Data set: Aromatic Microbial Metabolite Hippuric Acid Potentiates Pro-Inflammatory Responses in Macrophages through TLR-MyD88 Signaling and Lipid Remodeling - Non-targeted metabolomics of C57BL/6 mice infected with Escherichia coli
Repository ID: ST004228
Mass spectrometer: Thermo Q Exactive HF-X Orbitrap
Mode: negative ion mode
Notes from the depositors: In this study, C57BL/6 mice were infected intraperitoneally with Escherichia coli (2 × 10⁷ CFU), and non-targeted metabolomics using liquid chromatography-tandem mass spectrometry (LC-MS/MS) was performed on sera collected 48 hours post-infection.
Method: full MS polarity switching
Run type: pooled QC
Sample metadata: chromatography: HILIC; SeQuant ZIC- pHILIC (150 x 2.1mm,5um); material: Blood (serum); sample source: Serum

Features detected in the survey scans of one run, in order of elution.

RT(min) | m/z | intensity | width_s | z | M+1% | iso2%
1.94 | 143.0713 | 6.1e5 | 8 | - | - | -
1.94 | 347.2232 | 5.1e5 | 7 | - | - | -
1.94 | 533.0211 | 4.7e5 | 7 | - | - | -
1.94 | 101.8214 | 3.8e5 | 4 | - | - | -
1.94 | 215.0927 | 3.7e5 | 25 | - | - | -
1.94 | 379.2129 | 3.7e5 | 3 | - | - | -
1.94 | 245.1032 | 3.6e5 | 9 | - | - | -
1.94 | 371.0662 | 3.5e5 | 7 | - | - | -
1.94 | 226.1896 | 3.5e5 | 7 | - | - | -
1.94 | 238.1087 | 3.4e5 | 9 | - | - | -
1.94 | 150.9888 | 3.2e5 | 4 | - | - | -
1.94 | 146.0247 | 2.7e5 | 7 | - | - | -
1.94 | 200.1292 | 2.7e5 | 8 | - | - | -
1.94 | 217.1082 | 2.5e5 | 21 | - | - | -
1.94 | 209.1185 | 2.4e5 | 7 | - | - | -
1.94 | 255.0880 | 2.3e5 | 4 | - | - | -
1.96 | 121.0294 | 4.1e6 | 29 | 1 | 7 | -
1.96 | 85.0295 | 3.9e6 | 4 | - | - | -
1.96 | 156.0666 | 2.7e6 | 3 | - | - | -
1.96 | 193.0700 | 2.3e6 | 4 | - | - | -
1.96 | 183.0668 | 1.8e6 | 11 | - | - | -
1.96 | 127.0764 | 1.5e6 | 4 | - | - | -
1.96 | 255.1606 | 1.4e6 | 4 | - | - | -
1.96 | 179.0115 | 1.3e6 | 7 | - | - | -
1.96 | 251.1291 | 1.2e6 | 4 | - | - | -
1.96 | 93.0013 | 1.1e6 | 16 | - | - | -
1.96 | 201.1133 | 8.9e5 | 4 | - | - | -
1.96 | 173.0455 | 7.5e5 | 3 | - | - | -
1.96 | 201.0769 | 4.1e5 | 16 | - | - | -
1.96 | 157.0506 | 4.1e5 | 8 | - | - | -
1.96 | 211.0977 | 3.8e5 | 26 | - | - | -
1.98 | 73.0295 | 2.1e6 | 10 | - | - | -
1.98 | 188.0929 | 1.6e6 | 9 | - | - | -
2.00 | 174.9567 | 7.6e5 | 7 | - | - | -
2.00 | 242.1036 | 2.2e5 | 9 | - | - | -
2.00 | 161.0455 | 2.1e5 | 15 | - | - | -
2.02 | 169.0983 | 2.7e6 | 8 | 1 | 8 | -
2.02 | 84.0091 | 2.0e6 | 15 | - | - | -
2.02 | 244.1191 | 4.5e5 | 8 | - | - | -
2.02 | 147.0299 | 3.4e5 | 9 | - | - | -
2.02 | 189.0769 | 2.7e5 | 8 | - | - | -
2.02 | 123.0216 | 2.5e5 | 11 | - | - | -
2.02 | 140.0716 | 2.5e5 | 11 | - | - | -
2.04 | 138.0196 | 3.4e6 | 6 | - | - | -
2.04 | 170.9969 | 5.6e5 | 12 | - | - | -
2.04 | 124.0403 | 3.4e5 | 13 | - | - | -
2.04 | 154.0370 | 3.4e5 | 35 | - | - | -
2.04 | 113.0244 | 2.6e5 | 18 | - | - | -
2.04 | 98.9668 | 2.5e5 | 19 | - | - | -
2.05 | 188.9863 | 3.9e6 | 6 | - | - | -
2.05 | 75.0067 | 9.4e5 | 13 | - | - | -
2.07 | 77.0129 | 2.1e6 | 4 | - | - | -
2.07 | 128.0352 | 5.6e5 | 30 | - | - | -
2.09 | 149.0008 | 3.8e6 | 12 | - | - | -
2.09 | 168.0501 | 3.6e5 | 36 | - | - | -
2.11 | 100.9855 | 2.3e5 | 21 | - | - | -
2.13 | 74.9967 | 4.4e5 | 4 | - | - | -
2.13 | 74.9986 | 2.6e5 | 7 | - | - | -
2.17 | 75.0073 | 2.8e6 | 4 | - | - | -
2.17 | 75.0135 | 1.1e6 | 9 | - | - | -
2.17 | 75.0202 | 3.9e5 | 8 | - | - | -
2.20 | 84.0091 | 2.3e6 | 67 | - | - | -
2.20 | 460.2596 | 4.4e5 | 7 | - | - | -
2.28 | 460.2584 | 7.8e5 | 9 | - | - | -
2.30 | 116.9285 | 2.2e5 | 25 | - | - | -
2.32 | 885.5520 | 2.5e5 | 19 | - | - | -
2.35 | 347.7121 | 2.7e5 | 23 | - | - | -
2.37 | 103.9989 | 3.3e5 | 50 | - | - | -
2.37 | 203.1113 | 2.2e5 | 12 | - | - | -
2.39 | 278.2251 | 3.0e5 | 30 | - | - | -
2.39 | 244.9083 | 2.6e5 | 19 | - | - | -
2.41 | 281.2579 | 3.5e5 | 17 | - | - | -
2.43 | 117.0556 | 2.9e6 | 9 | - | - | -
2.43 | 74.9968 | 4.7e5 | 15 | - | - | -
2.43 | 93.0185 | 2.3e5 | 12 | - | - | -
2.45 | 75.0036 | 1.4e6 | 17 | - | - | -
2.45 | 305.2487 | 8.0e5 | 26 | 1 | 24 | -
2.45 | 167.0377 | 2.7e5 | 15 | - | - | -
2.45 | 211.1704 | 2.6e5 | 26 | - | - | -
2.45 | 281.2562 | 2.2e5 | 15 | - | - | -
2.46 | 309.2800 | 7.8e5 | 29 | - | - | -
2.46 | 329.2486 | 7.8e5 | 28 | - | - | -
2.46 | 317.2123 | 5.4e5 | 28 | - | - | -
2.46 | 255.2412 | 3.2e5 | 9 | - | - | -
2.46 | 299.2592 | 3.0e5 | 29 | - | - | -
2.46 | 275.2020 | 2.7e5 | 31 | - | - | -
2.46 | 374.2451 | 2.5e5 | 32 | - | - | -
2.48 | 277.2174 | 3.6e6 | 30 | 1 | 21 | 10
2.48 | 281.2409 | 8.0e5 | 22 | - | - | -
2.48 | 283.2557 | 7.9e5 | 31 | - | - | -
2.48 | 307.2644 | 6.0e5 | 28 | - | - | -
2.48 | 70.3136 | 3.8e5 | 30 | - | - | -
2.48 | 237.1497 | 3.6e5 | 34 | - | - | -
2.48 | 271.2281 | 3.6e5 | 35 | - | - | -
2.48 | 69.8098 | 3.4e5 | 34 | - | - | -
2.48 | 242.2209 | 3.0e5 | 25 | - | - | -
2.48 | 361.2022 | 2.9e5 | 36 | - | - | -
2.48 | 285.2711 | 2.7e5 | 18 | - | - | -
2.48 | 195.1391 | 2.3e5 | 26 | - | - | -
2.50 | 138.0196 | 3.4e6 | 39 | - | - | -
